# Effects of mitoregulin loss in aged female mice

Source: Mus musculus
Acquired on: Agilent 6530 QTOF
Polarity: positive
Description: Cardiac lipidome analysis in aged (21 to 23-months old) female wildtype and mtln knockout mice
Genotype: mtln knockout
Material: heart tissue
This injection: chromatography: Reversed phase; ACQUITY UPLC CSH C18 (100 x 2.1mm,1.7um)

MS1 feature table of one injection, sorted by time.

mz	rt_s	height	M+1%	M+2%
678.505	358	1.8e3	-	-
705.724	359	1.4e4	51	15
679.708	359	5.8e3	47	-
429.373	359	4.3e3	33	-
413.268	359	2.0e3	-	-
703.706	359	1.8e3	-	-
731.739	360	1.1e4	52	14
358.367	361	1.8e3	-	-
783.562	361	2.0e3	-	-
634.428	361	1.8e3	-	-
498.343	362	2.1e3	-	-
680.463	362	1.8e3	-	-
802.536	363	6.6e3	57	-
723.553	363	4.0e3	56	-
540.412	363	2.9e3	-	-
679.451	363	2.5e3	-	-
836.532	363	5.9e3	54	-
1372.000	363	4.4e3	76	39
464.446	363	2.8e3	39	-
539.915	363	1.9e3	33	-
870.593	364	2.3e3	-	-
773.538	364	2.1e3	79	-
876.554	365	1.3e4	55	-
814.571	365	9.4e3	53	-
827.039	365	2.5e3	-	-
895.547	365	2.4e3	-	-
816.557	366	1.4e4	51	-
842.512	366	6.1e3	57	-
894.526	366	4.1e3	56	-
810.562	366	3.7e3	53	-
808.560	366	3.0e3	-	-
838.540	366	3.0e3	-	-
976.431	366	3.0e3	62	-
911.514	366	2.7e3	-	-
704.523	366	4.4e3	52	-
809.553	366	2.2e3	-	-
667.491	366	2.1e3	-	-
645.478	367	2.7e4	82	-
430.655	367	1.0e4	82	-
1289.943	367	5.8e3	85	35
589.925	367	2.5e3	108	-
667.977	367	2.0e3	65	-
886.569	368	5.6e3	-	-
736.491	368	4.6e3	49	-
795.639	368	3.7e3	54	-
398.326	368	2.4e3	37	-
776.530	369	2.7e3	62	-
754.539	370	1.9e4	46	-
839.547	370	3.3e3	84	-
495.891	370	5.2e3	67	-
937.529	370	5.1e3	51	-
850.592	370	4.7e3	56	-
1002.444	370	3.8e3	54	-
872.578	370	3.6e3	60	-
853.054	371	1.4e4	-	-
869.530	371	1.1e4	-	-
920.538	371	8.9e3	55	20
844.564	371	3.8e3	95	-
846.596	371	3.5e3	55	-
1267.333	372	9.1e3	157	-
738.522	372	2.9e3	-	-
950.540	372	2.8e3	51	-
768.552	372	2.1e3	-	-
575.908	373	6.0e3	78	-
833.225	373	4.2e3	-	-
542.478	373	3.8e3	38	-
1248.350	373	2.7e3	154	-
917.673	373	1.8e3	81	-
1682.111	373	2.0e4	134	69
770.514	373	8.7e3	44	-
1256.341	373	7.1e3	155	-
1682.616	373	6.9e3	86	33
1671.113	373	5.8e3	190	-
427.378	373	5.4e3	32	-
1259.343	373	3.5e3	142	-
837.581	373	3.5e3	-	-
931.689	373	3.4e3	66	-
1150.806	373	2.9e3	71	-
1663.629	373	2.5e3	60	-
841.562	374	9.1e3	97	-
814.551	374	3.3e3	-	-
810.573	374	2.3e3	-	-
902.574	375	1.4e4	49	23
812.527	375	1.4e4	52	-
1592.067	375	1.3e4	101	54
1634.110	375	6.5e3	110	72
885.549	375	2.5e3	-	-
1642.083	375	1.9e3	91	-
1610.109	375	5.0e3	97	62
1560.094	375	3.4e3	90	62
1614.056	375	2.6e3	105	62
738.644	375	2.4e3	-	-
836.577	376	7.4e3	-	-
784.496	376	4.2e3	53	-
868.526	377	1.9e4	-	-
1511.029	377	2.7e3	98	52
950.525	377	2.2e3	59	31
698.498	378	1.4e4	46	13
768.567	378	5.6e3	50	-
464.445	378	2.5e3	-	-
